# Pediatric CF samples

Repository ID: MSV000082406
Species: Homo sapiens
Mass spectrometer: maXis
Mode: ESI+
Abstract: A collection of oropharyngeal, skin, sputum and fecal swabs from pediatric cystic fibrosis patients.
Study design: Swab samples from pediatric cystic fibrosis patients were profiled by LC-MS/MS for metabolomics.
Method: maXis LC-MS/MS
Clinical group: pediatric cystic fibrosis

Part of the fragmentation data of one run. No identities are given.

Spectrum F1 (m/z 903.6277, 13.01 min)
**Big peaks, over 25%** 337.1013, 589.5123
**Mid-size peaks, 5 to 25%** 338.1057, 590.5168, 591.5206
**Small peaks, up to 5%** 309.2782, 559.4732

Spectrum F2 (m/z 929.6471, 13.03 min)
**Big peaks, over 25%** 337.1025, 338.1065, 365.1328, 615.5303
**Mid-size peaks, 5 to 25%** 366.1383, 589.5145, 616.5354, 617.5375
**Small peaks, up to 5%** 590.5221

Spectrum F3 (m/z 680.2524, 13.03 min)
**Big peaks, over 25%** 337.1026, 365.1336
**Mid-size peaks, 5 to 25%** 338.1054, 366.1365, 615.5292
**Small peaks, up to 5%** 367.1388

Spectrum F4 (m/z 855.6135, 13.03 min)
**Big peaks, over 25%** 309.2764, 310.2789, 513.3901, 615.5347, 853.7322, 855.6037
**Mid-size peaks, 5 to 25%** 157.1159, 261.1066, 557.4144, 616.5314

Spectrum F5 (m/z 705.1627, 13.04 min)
**Big peaks, over 25%** 157.1194, 365.1341
**Mid-size peaks, 5 to 25%** 117.0871, 175.1286, 186.1199, 233.1714, 389.2480, 438.2814, 505.3326, 563.3782

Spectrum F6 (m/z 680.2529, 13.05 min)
**Big peaks, over 25%** 337.1028, 365.1334
**Mid-size peaks, 5 to 25%** 338.1062, 366.1375, 615.5336

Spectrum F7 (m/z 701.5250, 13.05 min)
**Big peaks, over 25%** 117.0879, 157.1210, 175.1290, 233.1730, 389.2445, 447.2894, 505.3286, 563.3727, 621.4185, 679.4619

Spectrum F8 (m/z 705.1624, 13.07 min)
**Big peaks, over 25%** 117.0868, 175.1295, 365.1331, 389.2498
**Mid-size peaks, 5 to 25%** 186.1203, 233.1700, 291.2135, 447.2897, 563.3741, 679.4554

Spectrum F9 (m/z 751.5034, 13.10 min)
**Big peaks, over 25%** 615.5334, 616.5306
**Mid-size peaks, 5 to 25%** 311.2918, 333.2675, 371.2428, 585.4766, 617.5414, 618.5405, 702.5064, 749.8353

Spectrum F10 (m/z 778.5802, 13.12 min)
**Big peaks, over 25%** 117.0866, 157.1194, 175.1294, 233.1718, 291.2141, 351.2175, 389.2478, 447.2927, 505.3329, 737.4980

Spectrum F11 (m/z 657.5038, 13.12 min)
**Big peaks, over 25%** 589.5171, 590.5170
**Mid-size peaks, 5 to 25%** 94.0611, 216.9319, 233.1151, 295.8925, 333.2714, 337.1091, 591.5278, 591.5651

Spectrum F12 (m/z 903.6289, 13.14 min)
**Big peaks, over 25%** 337.1020, 589.5140
**Mid-size peaks, 5 to 25%** 338.1063, 590.5176, 591.5219

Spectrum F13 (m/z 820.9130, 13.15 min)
**Big peaks, over 25%** 226.9489
**Mid-size peaks, 5 to 25%** 157.1146, 158.9578, 175.1313, 244.1580, 273.1880, 513.3384, 615.5297, 616.5540, 648.4401

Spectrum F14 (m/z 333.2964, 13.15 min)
**Big peaks, over 25%** 105.0282, 149.0555
**Mid-size peaks, 5 to 25%** 150.0614, 331.2011
**Small peaks, up to 5%** 106.0319, 148.9672

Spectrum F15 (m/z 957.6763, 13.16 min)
**Big peaks, over 25%** 365.1331, 615.5292
**Mid-size peaks, 5 to 25%** 366.1361, 616.5313
**Small peaks, up to 5%** 367.1384

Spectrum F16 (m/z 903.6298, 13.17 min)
**Big peaks, over 25%** 337.1012, 589.5134
**Mid-size peaks, 5 to 25%** 338.1042, 590.5173
**Small peaks, up to 5%** 591.5227

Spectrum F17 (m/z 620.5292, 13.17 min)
**Big peaks, over 25%** 617.5385, 618.5378
**Mid-size peaks, 5 to 25%** 323.2521, 324.2563, 334.2764, 616.5352, 620.5295

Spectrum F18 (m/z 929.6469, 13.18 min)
**Big peaks, over 25%** 337.1026, 365.1339, 615.5307, 616.5338
**Mid-size peaks, 5 to 25%** 338.1065, 366.1375, 589.5140, 617.5369

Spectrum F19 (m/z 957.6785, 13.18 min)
**Big peaks, over 25%** 365.1340, 615.5316
**Mid-size peaks, 5 to 25%** 366.1373, 616.5366
**Small peaks, up to 5%** 617.5379

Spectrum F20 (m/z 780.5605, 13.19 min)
**Big peaks, over 25%** 184.0714, 780.5513
**Mid-size peaks, 5 to 25%** 115.0706, 117.0868, 157.1197, 175.1279, 233.1695, 244.1656, 447.2874, 721.4725

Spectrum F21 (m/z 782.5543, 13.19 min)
**Big peaks, over 25%** 175.1282, 184.0695, 780.5517
**Mid-size peaks, 5 to 25%** 115.0681, 117.0860, 233.1736, 291.2146, 721.4793, 737.4990, 782.5617

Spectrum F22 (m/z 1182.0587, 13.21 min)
**Big peaks, over 25%** 589.5138, 615.5308, 616.5338
**Mid-size peaks, 5 to 25%** 311.2922, 312.2941, 590.5186, 617.5337
**Small peaks, up to 5%** 591.5197

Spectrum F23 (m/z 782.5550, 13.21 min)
**Big peaks, over 25%** 184.0702, 780.5539, 782.5602
**Mid-size peaks, 5 to 25%** 175.1303, 190.0970, 233.1701, 615.5292, 721.4676, 722.4729, 737.4994

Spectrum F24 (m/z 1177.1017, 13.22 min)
**Big peaks, over 25%** 311.2918, 589.5180, 615.5339
**Mid-size peaks, 5 to 25%** 265.2481, 312.2981, 568.5427, 586.4864, 616.5314
**Small peaks, up to 5%** 590.5167, 593.5346

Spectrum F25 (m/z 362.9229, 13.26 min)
**Big peaks, over 25%** 105.0295
**Mid-size peaks, 5 to 25%** 90.9695, 159.9581, 163.0727, 202.1333, 238.0946, 241.1289, 262.2318
**Small peaks, up to 5%** 237.1152, 250.1503

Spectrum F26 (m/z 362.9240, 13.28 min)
**Big peaks, over 25%** 105.0296, 163.0720
**Mid-size peaks, 5 to 25%** 90.9756, 158.9586, 158.9861, 164.9186, 172.0825, 235.1347, 239.1401, 241.1006

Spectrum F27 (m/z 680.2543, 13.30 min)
**Big peaks, over 25%** 337.1021, 365.1339, 366.1376
**Mid-size peaks, 5 to 25%** 338.1073

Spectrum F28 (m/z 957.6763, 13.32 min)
**Big peaks, over 25%** 365.1357, 366.1355, 615.5323, 616.5342
**Mid-size peaks, 5 to 25%** 155.0635, 226.9505, 367.1551, 448.8485, 589.3701, 803.6594

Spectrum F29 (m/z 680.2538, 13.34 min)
**Big peaks, over 25%** 337.1020, 365.1336
**Mid-size peaks, 5 to 25%** 338.1053, 366.1372
**Small peaks, up to 5%** 367.1400

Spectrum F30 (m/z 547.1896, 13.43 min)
**Big peaks, over 25%** 337.1023
**Mid-size peaks, 5 to 25%** 233.0760, 338.1053
**Small peaks, up to 5%** 232.9271, 417.0786

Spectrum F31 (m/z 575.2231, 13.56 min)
**Big peaks, over 25%** 261.1092, 337.1012, 365.1350
**Mid-size peaks, 5 to 25%** 149.0501, 214.9177, 338.1010, 366.1319
**Small peaks, up to 5%** 299.0353, 328.8432, 494.1589

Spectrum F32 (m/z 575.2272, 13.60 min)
**Big peaks, over 25%** 261.1068, 337.1004, 365.1349
**Mid-size peaks, 5 to 25%** 155.0932, 221.1240, 237.0165, 274.9298, 313.0933, 338.1085, 366.1409

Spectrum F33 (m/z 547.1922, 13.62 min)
**Big peaks, over 25%** 337.1033
**Mid-size peaks, 5 to 25%** 133.9671, 215.0262, 233.0773, 267.0521, 338.1072, 371.0797, 399.0800
**Small peaks, up to 5%** 151.9768, 339.1105

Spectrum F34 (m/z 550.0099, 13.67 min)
**Big peaks, over 25%** 337.1019
**Mid-size peaks, 5 to 25%** 115.9549, 133.9659, 233.0733, 338.1053, 339.1105, 415.0498, 497.0186
**Small peaks, up to 5%** 414.9774, 498.4899

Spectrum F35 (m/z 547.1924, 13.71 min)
**Big peaks, over 25%** 337.1026
**Mid-size peaks, 5 to 25%** 233.0755, 338.1092, 339.1057
**Small peaks, up to 5%** 115.9643, 215.0217, 371.0753, 399.0711, 496.7997

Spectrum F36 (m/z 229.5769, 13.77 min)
**Big peaks, over 25%** 105.0289
**Mid-size peaks, 5 to 25%** 106.0331, 113.9580, 130.9613, 149.0542, 150.0623, 155.9714, 160.9870, 197.0119, 215.0215

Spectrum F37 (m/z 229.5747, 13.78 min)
**Big peaks, over 25%** 105.0295
**Mid-size peaks, 5 to 25%** 95.0819, 106.0320, 129.9303, 131.9700, 149.0548, 149.0831, 190.9519, 197.0082, 215.0160

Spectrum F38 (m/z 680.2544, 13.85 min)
**Big peaks, over 25%** 337.1021, 365.1340
**Mid-size peaks, 5 to 25%** 338.1054, 366.1370

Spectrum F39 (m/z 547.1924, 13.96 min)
**Big peaks, over 25%** 337.1021
**Mid-size peaks, 5 to 25%** 233.0767, 338.1046, 339.1116
**Small peaks, up to 5%** 337.1488

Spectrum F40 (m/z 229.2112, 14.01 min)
**Big peaks, over 25%** 105.0292, 149.0549, 197.0100
**Mid-size peaks, 5 to 25%** 106.0290, 106.0718, 131.9716, 150.0608, 165.0161, 167.9526, 222.9046
